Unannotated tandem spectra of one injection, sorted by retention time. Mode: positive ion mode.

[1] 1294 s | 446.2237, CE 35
+++ > 30 %	357.132, 428.319, 429.245
++ 10–30 %	201.117, 219.109, 228.158, 333.181, 411.276, 427.400
+ ≤ 10 %	244.119, 248.024, 327.268, 340.181, 410.447

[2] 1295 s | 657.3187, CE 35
+++ > 30 %	244.074, 414.257
++ 10–30 %	460.318, 511.248, 551.375, 557.307, 558.432, 639.447, 640.432
+ ≤ 10 %	227.128, 396.179, 443.227, 461.387, 552.342, 638.438

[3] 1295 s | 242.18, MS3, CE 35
+++ > 30 %	196.099
+ ≤ 10 %	82.957, 129.076

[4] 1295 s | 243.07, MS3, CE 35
+++ > 30 %	197.025, 224.933
++ 10–30 %	132.040

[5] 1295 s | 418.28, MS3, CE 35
+++ > 30 %	303.260, 401.292
++ 10–30 %	347.329
+ ≤ 10 %	329.199, 400.502

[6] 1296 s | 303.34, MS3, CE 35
+++ > 30 %	232.224, 268.191
++ 10–30 %	197.170, 214.152, 286.161
+ ≤ 10 %	211.248, 229.064, 244.193

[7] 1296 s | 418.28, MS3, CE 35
+++ > 30 %	303.254, 401.272
++ 10–30 %	347.315
+ ≤ 10 %	329.194, 373.190, 400.523

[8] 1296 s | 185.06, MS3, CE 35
+++ > 30 %	157.100
+ ≤ 10 %	156.490

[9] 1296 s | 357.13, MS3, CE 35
+++ > 30 %	228.109, 244.084, 340.168
++ 10–30 %	211.049, 329.205
+ ≤ 10 %	339.172

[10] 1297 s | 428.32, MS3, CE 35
+++ > 30 %	339.214, 411.210
++ 10–30 %	211.114, 213.087, 228.098, 230.157, 298.148, 315.265, 343.353, 410.245
+ ≤ 10 %	212.156, 340.233, 374.392, 382.105

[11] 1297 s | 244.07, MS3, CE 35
+++ > 30 %	147.008, 227.092
+ ≤ 10 %	129.938, 226.032

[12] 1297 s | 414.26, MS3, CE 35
+++ > 30 %	200.051, 215.141, 286.035, 315.238, 396.316
++ 10–30 %	303.129, 308.090, 386.308, 397.133
+ ≤ 10 %	169.075, 240.297, 267.655, 284.881, 327.523, 343.372

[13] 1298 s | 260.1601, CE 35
+++ > 30 %	242.132, 243.077

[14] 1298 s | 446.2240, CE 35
+++ > 30 %	357.196, 428.228, 429.210
++ 10–30 %	201.157, 219.046, 228.153, 411.192, 427.243
+ ≤ 10 %	244.119, 245.193, 248.133, 327.211, 333.164, 340.258, 346.297, 383.204, 436.525

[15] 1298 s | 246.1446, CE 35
+++ > 30 %	228.050, 229.028
+ ≤ 10 %	200.057, 211.069, 236.767

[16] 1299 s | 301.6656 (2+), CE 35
+++ > 30 %	418.296
++ 10–30 %	185.080
+ ≤ 10 %	156.983

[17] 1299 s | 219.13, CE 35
+++ > 30 %	131.997, 173.054, 201.108

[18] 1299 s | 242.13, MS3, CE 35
+++ > 30 %	196.154
+ ≤ 10 %	82.955, 128.987, 224.137

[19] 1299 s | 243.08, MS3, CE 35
+++ > 30 %	196.221, 197.085, 224.980
++ 10–30 %	132.058

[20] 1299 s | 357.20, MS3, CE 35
+++ > 30 %	228.099, 329.232, 340.210
++ 10–30 %	210.971, 244.175
+ ≤ 10 %	226.102, 312.204

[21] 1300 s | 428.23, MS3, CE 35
+++ > 30 %	230.095, 339.236, 411.375
++ 10–30 %	212.248, 212.940, 228.200, 298.218, 340.133, 343.112, 410.360
+ ≤ 10 %	130.056, 211.591, 315.246, 327.261, 357.541

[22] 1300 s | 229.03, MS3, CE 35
+++ > 30 %	187.040, 212.039
++ 10–30 %	210.958
+ ≤ 10 %	182.980

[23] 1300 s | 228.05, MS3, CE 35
+++ > 30 %	200.122, 211.093
+ ≤ 10 %	182.043

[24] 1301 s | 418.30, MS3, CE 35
+++ > 30 %	303.246, 401.367
++ 10–30 %	347.294, 400.707
+ ≤ 10 %	329.260

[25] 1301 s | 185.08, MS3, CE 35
+++ > 30 %	157.007

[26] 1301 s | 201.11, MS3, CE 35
+++ > 30 %	173.009
+ ≤ 10 %	155.122, 172.078

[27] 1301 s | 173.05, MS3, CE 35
+++ > 30 %	85.921, 86.849, 128.072
+ ≤ 10 %	143.042, 156.087

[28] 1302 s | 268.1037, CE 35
+++ > 30 %	136.011, 151.984
++ 10–30 %	250.209, 258.957

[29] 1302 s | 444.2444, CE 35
+++ > 30 %	244.177, 345.256, 426.265
++ 10–30 %	268.190, 325.242, 382.343
+ ≤ 10 %	169.069, 197.034, 203.107, 230.100, 297.215, 327.195, 408.211, 427.313

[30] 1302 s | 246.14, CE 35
+++ > 30 %	228.038, 229.000
++ 10–30 %	200.094
+ ≤ 10 %	211.116, 236.781

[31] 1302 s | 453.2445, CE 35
+++ > 30 %	251.126
++ 10–30 %	223.182
+ ≤ 10 %	434.211, 435.201

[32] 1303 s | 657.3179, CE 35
+++ > 30 %	244.192, 414.230, 460.229, 557.374
++ 10–30 %	443.326, 511.285, 551.449, 552.437, 558.387, 639.408, 640.498
+ ≤ 10 %	227.128, 286.082, 315.148, 345.081, 355.234, 396.258, 397.248, 422.284, 461.262, 621.439, 638.695

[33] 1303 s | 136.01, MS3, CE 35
+++ > 30 %	99.011

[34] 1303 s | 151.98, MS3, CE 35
+++ > 30 %	127.458, 135.064
++ 10–30 %	109.980

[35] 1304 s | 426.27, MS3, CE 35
+++ > 30 %	325.304, 382.333
++ 10–30 %	224.024, 297.202, 327.245, 408.337
+ ≤ 10 %	196.072, 197.161, 226.249, 230.122, 237.044, 250.120, 268.226, 283.167, 308.179, 365.396

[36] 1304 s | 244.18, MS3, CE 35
+++ > 30 %	147.051, 227.197
++ 10–30 %	130.008, 226.210

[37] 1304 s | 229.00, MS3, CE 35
+++ > 30 %	187.070, 212.089
++ 10–30 %	210.896
+ ≤ 10 %	182.951, 201.040

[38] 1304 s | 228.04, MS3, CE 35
+++ > 30 %	200.075, 211.021
+ ≤ 10 %	182.199

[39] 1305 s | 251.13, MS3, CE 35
+++ > 30 %	165.974, 223.115, 234.145
++ 10–30 %	110.002, 178.098, 206.043
+ ≤ 10 %	137.860

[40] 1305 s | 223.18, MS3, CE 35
+++ > 30 %	109.995, 137.834, 178.069, 205.948

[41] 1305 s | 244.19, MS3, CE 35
+++ > 30 %	146.990, 227.130
++ 10–30 %	226.316
+ ≤ 10 %	129.953

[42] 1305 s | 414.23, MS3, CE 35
+++ > 30 %	286.103, 315.125, 396.250, 397.335
++ 10–30 %	187.008, 200.019, 215.065, 218.227, 273.078, 303.263, 343.278, 369.338, 386.313
+ ≤ 10 %	182.194, 299.288, 325.485

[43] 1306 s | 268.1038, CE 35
+++ > 30 %	135.955, 151.959

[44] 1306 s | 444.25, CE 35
+++ > 30 %	244.178, 345.258, 426.217
++ 10–30 %	197.106, 268.127, 297.200, 325.162, 382.320
+ ≤ 10 %	169.051, 203.045, 230.116, 242.135, 327.224, 408.346, 427.157, 435.039

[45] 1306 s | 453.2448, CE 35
+++ > 30 %	251.122
++ 10–30 %	223.182
+ ≤ 10 %	435.360

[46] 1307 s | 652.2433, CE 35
+++ > 30 %	634.187
++ 10–30 %	310.147, 472.181, 598.280, 616.147
+ ≤ 10 %	454.263

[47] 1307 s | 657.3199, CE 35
+++ > 30 %	244.087, 414.291, 557.425, 558.319, 639.479, 640.480
++ 10–30 %	303.143, 354.356, 443.361, 460.405, 461.379, 511.228, 551.536, 552.513, 638.471
+ ≤ 10 %	286.236, 315.177, 386.266, 396.466, 459.283, 523.090, 534.447

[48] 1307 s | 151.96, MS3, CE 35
+++ > 30 %	134.935
++ 10–30 %	109.652, 129.587
+ ≤ 10 %	140.540

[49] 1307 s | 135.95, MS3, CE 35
+++ > 30 %	63.289

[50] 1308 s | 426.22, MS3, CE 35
+++ > 30 %	325.240, 382.359, 408.294
++ 10–30 %	196.990, 224.160, 237.158, 268.202, 283.213, 297.246, 327.267
+ ≤ 10 %	196.093, 209.199, 226.101, 230.071, 250.080, 308.149, 365.362

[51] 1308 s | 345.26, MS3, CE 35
+++ > 30 %	169.081, 226.218, 327.182
++ 10–30 %	283.254
+ ≤ 10 %	130.245, 141.006, 248.103

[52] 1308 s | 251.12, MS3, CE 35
+++ > 30 %	166.081, 223.103, 234.169
++ 10–30 %	109.984, 178.149, 206.089
+ ≤ 10 %	137.937

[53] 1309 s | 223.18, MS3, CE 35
+++ > 30 %	110.013, 137.966, 178.155, 206.006

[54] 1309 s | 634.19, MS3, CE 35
+++ > 30 %	292.242, 310.217, 436.367, 454.264, 472.271, 598.225, 616.268
+ ≤ 10 %	264.178, 273.969

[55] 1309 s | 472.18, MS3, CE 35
+++ > 30 %	310.216, 454.151
++ 10–30 %	292.271

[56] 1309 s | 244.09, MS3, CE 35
+++ > 30 %	147.060, 227.150
+ ≤ 10 %	69.886, 129.995, 225.859

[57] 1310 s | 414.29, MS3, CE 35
+++ > 30 %	199.889, 286.050, 315.189, 396.388, 397.271
++ 10–30 %	215.020, 325.253, 386.270
+ ≤ 10 %	210.041, 228.074, 231.991, 262.272, 325.882, 327.232, 342.940, 368.649, 378.476, 379.255

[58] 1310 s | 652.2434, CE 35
+++ > 30 %	634.189
++ 10–30 %	310.198, 472.238, 598.165, 616.116
+ ≤ 10 %	454.221

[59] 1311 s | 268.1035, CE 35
+++ > 30 %	135.965, 151.960
+ ≤ 10 %	259.763

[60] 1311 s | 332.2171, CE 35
+++ > 30 %	213.030, 314.208
++ 10–30 %	185.028, 227.110

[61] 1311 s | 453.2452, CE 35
+++ > 30 %	251.148
++ 10–30 %	223.130
+ ≤ 10 %	435.276

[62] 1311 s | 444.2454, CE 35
+++ > 30 %	244.123, 345.173, 426.242
++ 10–30 %	268.111, 325.241, 382.298
+ ≤ 10 %	197.055, 203.109, 230.183, 297.190, 327.158, 427.284

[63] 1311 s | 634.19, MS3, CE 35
+++ > 30 %	292.184, 310.167, 436.297, 454.133, 472.241, 598.304, 616.214
+ ≤ 10 %	264.247, 274.078

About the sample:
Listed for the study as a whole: food metagenome, blank sample
MS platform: LTQ-FT (Thermo Fisher Scientific)
Run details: food: Natto; organism: food metagenome
Project: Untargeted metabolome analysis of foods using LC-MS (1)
